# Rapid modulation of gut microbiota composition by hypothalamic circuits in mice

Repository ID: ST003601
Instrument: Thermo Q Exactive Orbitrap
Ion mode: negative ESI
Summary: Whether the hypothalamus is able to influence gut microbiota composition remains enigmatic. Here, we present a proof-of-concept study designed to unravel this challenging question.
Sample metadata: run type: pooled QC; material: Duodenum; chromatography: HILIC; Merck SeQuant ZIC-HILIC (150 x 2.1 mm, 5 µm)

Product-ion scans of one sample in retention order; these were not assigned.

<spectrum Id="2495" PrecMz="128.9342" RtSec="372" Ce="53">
<mz>84.944 91.992 99.855 117.112</mz>
<rel>100 40 21 25</rel>
</spectrum>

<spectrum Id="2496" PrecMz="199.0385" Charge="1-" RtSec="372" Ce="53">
<mz>90.871 91.987 91.993 119.130 119.138 163.153 187.936</mz>
<rel>28 48 100 29 35 30 34</rel>
</spectrum>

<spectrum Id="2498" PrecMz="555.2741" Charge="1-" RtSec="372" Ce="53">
<mz>62.933 78.959 91.988 91.995 97.881 215.051 240.929 291.342 410.326 555.277</mz>
<rel>12 100 37 26 13 16 17 16 18 78</rel>
</spectrum>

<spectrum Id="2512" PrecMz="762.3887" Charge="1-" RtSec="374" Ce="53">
<mz>78.960 79.958 80.966 91.992 106.982 124.009 514.208 514.285</mz>
<rel>2 100 14 3 12 4 4 63</rel>
</spectrum>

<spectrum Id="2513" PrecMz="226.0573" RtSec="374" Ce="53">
<mz>61.988 67.757 82.598 91.993</mz>
<rel>100 6 6 8</rel>
</spectrum>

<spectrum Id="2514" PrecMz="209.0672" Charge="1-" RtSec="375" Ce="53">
<mz>55.436 91.989 91.995 95.217 161.426 196.138</mz>
<rel>17 100 35 20 23 25</rel>
</spectrum>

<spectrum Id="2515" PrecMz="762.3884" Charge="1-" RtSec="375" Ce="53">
<mz>79.958 80.966 91.989 106.982 137.902 191.029 360.069 394.774 514.284 515.286 597.201 629.095</mz>
<rel>100 15 9 11 5 5 6 6 12 52 5 7</rel>
</spectrum>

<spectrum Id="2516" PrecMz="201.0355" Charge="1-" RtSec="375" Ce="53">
<mz>64.911 91.993 188.214</mz>
<rel>14 100 16</rel>
</spectrum>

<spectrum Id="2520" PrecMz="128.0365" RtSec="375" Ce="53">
<mz>58.951 69.949 76.994 91.993 128.037</mz>
<rel>50 55 53 68 100</rel>
</spectrum>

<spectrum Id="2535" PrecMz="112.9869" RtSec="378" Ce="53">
<mz>68.996 91.991 112.987</mz>
<rel>100 2 4</rel>
</spectrum>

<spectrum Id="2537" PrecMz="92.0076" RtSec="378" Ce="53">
<mz>58.364 60.148</mz>
<rel>100 98</rel>
</spectrum>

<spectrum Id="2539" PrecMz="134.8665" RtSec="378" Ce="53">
<mz>65.014 89.025 91.992 92.026 134.867</mz>
<rel>30 21 52 55 100</rel>
</spectrum>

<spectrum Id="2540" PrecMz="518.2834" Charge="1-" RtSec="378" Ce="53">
<mz>79.958 81.954 81.962 83.953 83.958 91.989 112.063 195.056 209.762 210.833 518.289</mz>
<rel>22 62 11 5 9 25 5 6 5 5 100</rel>
</spectrum>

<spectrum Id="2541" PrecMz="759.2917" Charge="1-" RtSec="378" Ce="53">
<mz>75.965 79.958 172.205 189.206 241.135 303.982 514.284 759.303</mz>
<rel>23 100 28 23 31 31 77 38</rel>
</spectrum>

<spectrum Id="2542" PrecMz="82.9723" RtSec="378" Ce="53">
<mz>55.044 61.044 66.909 73.999</mz>
<rel>92 97 100 93</rel>
</spectrum>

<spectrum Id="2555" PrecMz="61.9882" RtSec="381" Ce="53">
<mz>61.988</mz>
<rel>100</rel>
</spectrum>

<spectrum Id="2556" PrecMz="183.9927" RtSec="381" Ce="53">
<mz>68.996 69.999 91.989 91.995 112.988 113.991</mz>
<rel>100 48 12 7 14 18</rel>
</spectrum>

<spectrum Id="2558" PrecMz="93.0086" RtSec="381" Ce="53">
<mz>59.035 64.007 65.015 93.011</mz>
<rel>22 29 53 100</rel>
</spectrum>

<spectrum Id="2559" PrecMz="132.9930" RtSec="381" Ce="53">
<mz>62.991 63.904 68.996 71.014 108.905 112.987 115.005</mz>
<rel>7 7 100 23 10 18 31</rel>
</spectrum>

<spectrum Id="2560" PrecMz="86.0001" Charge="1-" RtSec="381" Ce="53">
<mz>58.211 61.881 63.130 80.133 86.000</mz>
<rel>8 9 9 10 100</rel>
</spectrum>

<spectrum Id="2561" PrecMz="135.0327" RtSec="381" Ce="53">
<mz>65.015 81.087 89.025 91.988 91.994 92.026 98.920 130.125 135.033</mz>
<rel>49 16 28 40 35 100 14 16 75</rel>
</spectrum>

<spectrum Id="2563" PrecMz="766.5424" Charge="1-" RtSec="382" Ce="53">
<mz>78.959 82.946 140.821 244.098 250.799 349.749 466.550 473.717 760.598 762.092</mz>
<rel>100 22 23 24 24 23 24 26 27 24</rel>
</spectrum>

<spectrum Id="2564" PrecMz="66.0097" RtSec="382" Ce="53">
<mz>53.008 66.010</mz>
<rel>2 100</rel>
</spectrum>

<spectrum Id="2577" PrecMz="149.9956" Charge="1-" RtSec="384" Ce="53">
<mz>50.005 53.948 59.920 66.095 74.066 78.112 91.989 91.995 106.006 129.001 149.996</mz>
<rel>22 27 23 25 32 28 100 49 44 29 98</rel>
</spectrum>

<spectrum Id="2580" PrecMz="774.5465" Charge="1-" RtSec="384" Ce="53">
<mz>59.042 78.959 91.991 318.829 383.650 471.757 602.303 720.702 757.495 774.548</mz>
<rel>6 100 8 7 6 7 7 9 8 24</rel>
</spectrum>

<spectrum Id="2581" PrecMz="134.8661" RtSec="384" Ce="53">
<mz>65.015 71.936 73.098 89.025 91.988 91.994 92.026 134.867</mz>
<rel>23 10 10 20 27 21 54 100</rel>
</spectrum>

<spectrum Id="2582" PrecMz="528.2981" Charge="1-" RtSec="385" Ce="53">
<mz>79.958 80.966 91.991 106.982 528.301</mz>
<rel>100 12 7 10 94</rel>
</spectrum>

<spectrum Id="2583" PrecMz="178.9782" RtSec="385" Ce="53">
<mz>84.991 91.988 91.994 108.124</mz>
<rel>100 64 65 21</rel>
</spectrum>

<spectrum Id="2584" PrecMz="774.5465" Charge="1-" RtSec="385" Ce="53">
<mz>78.959 91.988 91.994 210.233 663.525</mz>
<rel>100 53 49 16 20</rel>
</spectrum>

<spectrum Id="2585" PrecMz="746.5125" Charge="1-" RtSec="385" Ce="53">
<mz>78.960 91.993 215.086 746.517</mz>
<rel>100 17 14 37</rel>
</spectrum>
